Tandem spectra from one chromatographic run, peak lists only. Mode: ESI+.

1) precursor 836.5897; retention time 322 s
[184.0726,13.7]
[576.5078,4.1]
[649.5297,5.1]
[650.5275,6.3]
[651.5266,51.2]
[778.5385,100.0]
[818.6175,2.1]

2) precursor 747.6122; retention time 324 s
[184.0726,22.8]
[689.5577,100.0]
[747.6039,22.3]

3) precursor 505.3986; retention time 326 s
[59.0624,26.9]
[84.0832,0.7]
[117.0293,0.8]
[149.0259,1.0]
[301.1439,1.4]
[422.2234,1.6]
[431.3740,1.6]
[432.4050,4.9]
[470.3647,7.3]
[470.3848,0.8]
[488.3748,1.2]
[505.3958,100.0]

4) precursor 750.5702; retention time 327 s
[184.0722,20.4]
[496.3423,7.5]
[565.5475,6.8]
[692.5224,87.4]
[750.5618,100.0]

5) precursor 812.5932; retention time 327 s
[184.0729,12.2]
[625.5199,5.6]
[626.5233,8.0]
[627.5262,40.3]
[754.5387,100.0]

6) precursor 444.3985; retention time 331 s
[71.0872,2.6]
[121.1016,6.1]
[139.1117,12.8]
[185.1168,87.8]
[203.1276,5.3]
[297.2419,12.0]
[315.2528,18.3]
[377.3431,2.6]
[384.3368,2.2]
[395.3670,2.3]
[427.3786,100.0]
[444.4030,31.3]

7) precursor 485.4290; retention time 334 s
[59.0620,19.2]
[109.0975,2.5]
[313.2689,4.9]
[313.2793,6.3]
[403.3383,3.2]
[436.3742,2.5]
[436.3855,7.0]
[449.4174,2.5]
[450.3035,2.5]
[467.3495,1.7]
[468.4092,7.5]
[468.4527,12.4]
[483.9186,1.7]
[485.4313,100.0]

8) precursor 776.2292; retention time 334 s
[184.0736,100.0]
[281.0504,13.0]
[341.0215,14.5]
[355.0682,22.5]
[371.0978,22.9]
[429.0850,16.1]
[445.1219,19.9]
[496.3403,15.0]
[522.3546,48.3]
[591.5582,93.7]
[717.4422,11.4]
[718.5417,96.2]
[741.1815,9.7]
[776.2187,27.1]

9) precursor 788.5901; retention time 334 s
[184.0728,16.1]
[599.5015,5.0]
[601.5238,2.4]
[602.5216,4.2]
[603.5270,20.2]
[730.5389,100.0]

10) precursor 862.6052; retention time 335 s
[184.0720,10.3]
[585.5216,10.9]
[602.5267,4.5]
[804.5565,100.0]
[845.5514,2.9]
[854.5671,3.7]
[862.6115,37.9]

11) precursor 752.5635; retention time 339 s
[125.0017,0.6]
[146.9852,0.6]
[184.0717,11.1]
[282.2766,0.8]
[474.4147,0.5]
[563.5045,12.6]
[567.5538,3.7]
[569.4549,3.4]
[693.4414,4.1]
[735.5200,0.9]
[752.5694,100.0]

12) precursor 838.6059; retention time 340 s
[184.0720,12.3]
[653.5417,9.1]
[697.5083,7.3]
[780.5519,100.0]
[838.6075,21.0]

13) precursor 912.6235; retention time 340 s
[88.1111,6.2]
[184.0793,6.4]
[387.2911,2.5]
[635.5018,3.7]
[635.5459,48.8]
[652.5300,8.0]
[780.5477,2.3]
[814.5198,3.6]
[854.5718,100.0]
[894.5803,5.0]
[895.5485,5.0]
[895.5775,3.8]
[895.6149,7.5]
[895.7162,5.0]

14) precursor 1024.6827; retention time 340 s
[264.2701,9.6]
[282.2804,2.3]
[502.4575,1.8]
[502.4873,4.4]
[520.5070,48.0]
[538.5156,8.0]
[682.5482,2.1]
[682.5751,6.7]
[700.5614,2.6]
[844.6094,14.1]
[844.6422,2.3]
[862.6127,6.1]
[1006.6718,61.9]
[1024.6906,100.0]

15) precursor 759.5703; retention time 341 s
[184.0744,7.0]
[185.0743,2.5]
[186.0750,2.3]
[339.2905,32.7]
[340.2916,42.3]
[341.2948,22.5]
[574.5049,1.0]
[575.4906,2.3]
[618.5074,1.4]
[739.5281,1.1]
[741.5277,15.0]
[759.5622,100.0]

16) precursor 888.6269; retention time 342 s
[184.0733,7.3]
[611.5372,100.0]
[628.5494,5.3]
[830.5714,89.0]
[871.5695,31.3]

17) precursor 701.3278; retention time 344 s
[184.0726,100.0]
[264.2647,9.3]
[683.5331,3.8]

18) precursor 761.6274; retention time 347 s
[184.0729,23.5]
[576.5066,4.8]
[577.5197,13.8]
[703.5755,100.0]
[761.6229,15.6]

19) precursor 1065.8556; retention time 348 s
[184.0728,14.2]
[542.4908,5.2]
[666.4752,13.2]
[703.5715,100.0]
[704.5775,20.5]
[725.5558,63.4]
[726.5592,12.6]
[1065.8497,23.1]

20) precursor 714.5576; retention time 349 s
[184.0728,52.3]
[542.4907,16.3]
[543.4932,2.3]
[573.4843,100.0]
[666.4822,29.2]
[667.4880,5.7]
[703.5742,76.5]
[704.5756,16.0]
[706.5381,27.5]

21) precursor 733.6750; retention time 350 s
[124.9989,2.7]
[184.0727,100.0]
[185.0754,16.3]
[186.0771,11.0]
[549.4843,9.0]
[553.5660,7.2]
[571.5742,12.1]
[592.4999,6.2]
[703.5695,9.9]
[706.5325,3.6]
[725.5537,4.2]
[733.6694,72.1]

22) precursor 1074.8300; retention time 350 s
[184.0729,5.1]
[577.5116,4.9]
[703.5662,22.6]
[703.5895,21.5]
[704.5732,8.4]
[706.5355,8.8]
[706.5729,3.6]
[707.5427,11.3]
[724.0413,3.7]
[725.5547,6.0]
[728.5126,3.2]
[762.5298,4.7]
[865.5131,4.5]
[1074.8301,100.0]

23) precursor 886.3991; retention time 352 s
[119.0860,2.3]
[341.1303,2.9]
[395.2366,5.5]
[459.2084,3.6]
[555.1691,2.3]
[633.2150,7.5]
[673.2469,6.2]
[751.2928,14.3]
[791.3248,9.0]
[866.5951,2.1]
[869.3702,100.0]
[870.3724,11.9]
[871.3078,4.3]
[886.3970,8.6]

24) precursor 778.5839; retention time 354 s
[184.0729,10.2]
[577.5212,1.2]
[579.5289,1.4]
[593.5722,48.6]
[720.5750,1.3]
[761.3624,1.4]
[778.5779,100.0]

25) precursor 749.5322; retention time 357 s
[184.0725,49.8]
[185.0757,15.9]
[577.5189,100.0]
[749.5211,2.7]

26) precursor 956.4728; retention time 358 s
[88.1116,4.9]
[324.0674,0.7]
[627.5321,7.6]
[627.5526,1.0]
[679.5742,5.4]
[732.5579,1.6]
[754.5273,2.8]
[756.5098,1.1]
[939.5821,7.8]
[956.4829,100.0]

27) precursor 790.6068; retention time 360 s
[184.0732,14.4]
[369.3534,2.7]
[603.5308,2.7]
[604.5368,3.6]
[605.5409,16.9]
[649.5170,6.8]
[732.5527,100.0]

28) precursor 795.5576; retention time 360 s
[184.0733,100.0]
[185.0755,11.1]
[578.5269,5.3]
[604.5345,40.8]
[604.5665,4.2]
[605.5399,29.1]
[606.4807,4.8]
[606.5440,98.9]
[654.5486,13.8]
[737.5274,10.7]
[737.5723,27.9]
[777.5493,8.2]
[778.5637,34.3]
[793.1018,5.5]

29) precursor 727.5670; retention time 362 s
[146.9828,0.8]
[522.5289,1.1]
[544.5069,12.1]
[586.4902,4.4]
[668.4984,28.4]
[727.5723,100.0]

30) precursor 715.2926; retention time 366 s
[252.2685,2.4]
[264.2682,21.0]
[279.3176,18.8]
[282.2800,2.2]
[517.5427,13.3]
[519.5572,2.1]
[535.5559,49.7]
[553.5699,7.0]
[574.4874,30.5]
[697.6117,100.0]

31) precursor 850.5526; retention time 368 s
[341.3063,2.1]
[355.0706,4.3]
[385.2755,2.5]
[429.0976,2.2]
[551.5060,4.3]
[577.5220,10.2]
[590.5645,3.2]
[651.5355,98.3]
[652.5528,2.2]
[665.5582,4.9]
[709.5809,2.9]
[763.4741,3.0]
[792.5981,9.6]
[850.5592,100.0]

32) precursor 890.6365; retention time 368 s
[184.0721,8.0]
[613.5515,13.6]
[630.5614,5.6]
[832.5868,100.0]
[873.5922,3.5]
[890.6356,23.2]

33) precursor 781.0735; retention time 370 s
[146.9806,3.4]
[184.0730,8.1]
[575.5071,3.1]
[576.5061,4.5]
[592.5363,13.8]
[597.4804,7.4]
[598.4868,23.6]
[639.5543,42.3]
[640.5599,100.0]
[721.4719,8.2]
[722.4777,27.5]
[758.5685,15.5]

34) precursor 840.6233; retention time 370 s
[184.0737,12.0]
[653.5482,7.2]
[654.5549,10.0]
[655.5565,58.0]
[699.5331,2.0]
[782.5698,100.0]

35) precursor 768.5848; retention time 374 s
[170.0567,1.4]
[184.0724,12.7]
[313.2738,2.5]
[392.2932,0.6]
[585.4846,1.6]
[599.5015,25.7]
[625.5075,2.0]
[626.5114,1.4]
[627.5200,8.3]
[709.4777,2.1]
[750.5419,3.0]
[768.5736,100.0]

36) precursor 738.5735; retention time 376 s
[164.0069,2.9]
[184.0718,9.2]
[185.0764,3.1]
[359.2550,9.0]
[380.3154,5.9]
[553.5248,5.5]
[575.4982,3.9]
[597.4861,19.9]
[597.5485,4.4]
[599.5054,5.4]
[623.5167,3.9]
[679.4420,2.7]
[695.4777,8.0]
[738.5747,100.0]

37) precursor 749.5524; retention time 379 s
[184.0730,21.0]
[185.0757,7.5]
[359.2588,61.6]
[360.2612,68.2]
[361.2747,53.6]
[362.2779,60.7]
[388.2615,43.1]
[389.2646,35.2]
[390.2775,49.7]
[391.2795,42.7]
[608.5118,100.0]
[731.5212,13.6]
[740.5236,7.5]
[741.5235,7.4]

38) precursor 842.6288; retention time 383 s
[184.0726,17.1]
[657.5694,3.7]
[784.5842,56.6]
[842.6256,100.0]

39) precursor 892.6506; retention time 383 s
[184.0714,16.7]
[792.5899,3.1]
[834.5990,100.0]
[892.6410,99.9]

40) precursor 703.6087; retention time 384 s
[184.0727,46.0]
[256.2653,2.7]
[266.2848,2.4]
[284.2933,4.0]
[285.2984,3.6]
[505.5197,2.1]
[522.5211,16.0]
[523.5283,73.8]
[540.5353,17.3]
[541.5393,100.0]
[685.5710,2.3]

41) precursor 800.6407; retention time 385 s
[184.0720,26.4]
[203.1798,4.2]
[269.2265,5.6]
[287.2353,9.0]
[615.5581,2.3]
[659.5591,100.0]

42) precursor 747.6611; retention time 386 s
[124.9994,2.6]
[184.0728,100.0]
[185.0754,5.0]
[364.2621,18.2]
[385.2737,43.4]
[604.5286,2.2]
[607.5033,10.2]
[729.6374,2.3]
[730.5087,2.6]
[736.5759,3.9]
[737.5870,2.8]

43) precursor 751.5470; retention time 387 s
[124.9998,3.6]
[184.0732,100.0]
[185.0761,43.1]
[579.5366,27.7]
[749.2285,4.9]

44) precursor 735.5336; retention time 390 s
[86.0977,4.4]
[124.9997,10.1]
[184.0725,100.0]
[184.8560,4.5]
[184.9611,7.0]
[185.0747,42.2]
[478.3275,2.5]
[479.3328,3.7]
[496.3405,4.1]
[497.3427,6.3]
[552.5042,3.3]
[733.2272,19.5]

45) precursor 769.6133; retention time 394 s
[184.0736,39.2]
[185.0770,4.6]
[628.5313,7.3]
[760.5841,94.1]
[761.5886,100.0]
[762.5856,15.5]

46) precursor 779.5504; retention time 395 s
[184.0730,40.4]
[185.0767,20.4]
[186.0771,20.9]
[187.0798,4.3]
[478.3319,17.2]
[504.3459,20.7]
[577.5207,7.9]
[638.4245,4.0]
[638.5153,15.8]
[739.4589,4.3]
[760.5814,15.2]
[761.5723,3.8]
[776.6384,14.1]
[779.5565,100.0]

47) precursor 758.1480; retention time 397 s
[184.0732,91.2]
[185.0759,5.4]
[329.3305,5.9]
[615.5262,3.7]
[616.5310,3.3]
[617.5727,100.0]

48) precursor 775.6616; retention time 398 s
[125.0000,2.3]
[184.0736,100.0]
[385.2747,40.9]
[386.2780,49.5]
[390.2773,25.5]
[391.2800,21.9]
[508.2826,2.3]
[509.2871,3.6]
[634.5264,26.3]
[757.5348,3.7]
[773.1564,3.0]

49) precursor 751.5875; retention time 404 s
[203.1790,6.1]
[361.2739,91.8]
[362.2776,100.0]
[364.2614,22.7]
[365.2648,16.6]
[387.2897,40.8]
[388.2929,54.1]
[390.2768,75.9]
[391.2802,67.2]
[484.2811,9.1]
[485.2861,12.1]
[609.5219,8.0]
[610.5273,94.7]
[733.5349,15.4]

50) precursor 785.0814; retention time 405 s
[184.0730,17.7]
[185.0756,3.2]
[600.5032,3.5]
[643.5876,44.6]
[644.5887,100.0]

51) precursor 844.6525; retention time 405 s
[184.0725,11.5]
[786.5988,100.0]
[787.6016,3.6]
[844.6493,22.0]

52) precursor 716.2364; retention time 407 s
[184.0738,15.8]
[213.1128,2.5]
[329.3290,3.8]
[337.2680,6.6]
[338.2755,2.1]
[575.5012,100.0]
[577.5101,9.8]
[577.5282,3.9]
[593.5641,6.4]
[601.5100,7.3]
[681.5706,2.1]
[698.6077,4.5]
[699.4212,3.5]

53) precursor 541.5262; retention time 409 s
[253.2709,2.8]
[254.2728,2.4]
[264.2698,11.9]
[265.2703,31.7]
[266.2733,26.3]
[267.2777,8.9]
[283.2824,3.8]
[284.2871,3.8]
[505.5103,8.4]
[521.5109,7.3]
[523.5171,100.0]
[541.5290,22.5]

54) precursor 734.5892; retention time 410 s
[184.0724,45.2]
[593.5717,100.0]

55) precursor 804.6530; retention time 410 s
[184.0721,22.2]
[185.0764,2.0]
[465.3460,2.9]
[577.5229,2.0]
[604.5377,9.0]
[605.5467,38.5]
[619.5677,28.4]
[721.5879,4.0]
[744.5936,1.7]
[745.5198,1.6]
[745.5662,9.0]
[746.5995,43.5]
[786.6400,1.7]
[804.6522,100.0]

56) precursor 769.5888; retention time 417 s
[341.3054,12.0]
[342.3092,11.3]
[627.5349,19.7]
[628.5369,100.0]
[629.5540,3.8]
[710.5189,2.9]

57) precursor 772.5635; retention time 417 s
[184.0730,100.0]
[629.5444,11.6]
[630.5463,9.8]
[631.5537,52.4]
[770.1617,2.4]

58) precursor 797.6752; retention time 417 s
[184.0731,85.8]
[185.0769,8.3]
[608.5681,9.3]
[654.5530,21.2]
[655.5580,18.6]
[656.5602,100.0]
[795.0886,2.1]

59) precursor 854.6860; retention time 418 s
[184.0730,14.8]
[627.5405,1.9]
[630.5511,2.1]
[654.5577,2.5]
[655.5654,18.8]
[669.5864,5.7]
[713.6083,10.4]
[796.6196,78.1]
[854.6782,100.0]

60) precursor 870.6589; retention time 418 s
[184.0732,11.0]
[628.5405,0.6]
[685.6080,3.2]
[729.5817,0.6]
[812.6167,25.8]
[870.6591,100.0]

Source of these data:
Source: Mus musculus
Material: macrophages
Method: QTOF positive mode
Genotype: wild type
Treatment: palmitate + oleate
Study: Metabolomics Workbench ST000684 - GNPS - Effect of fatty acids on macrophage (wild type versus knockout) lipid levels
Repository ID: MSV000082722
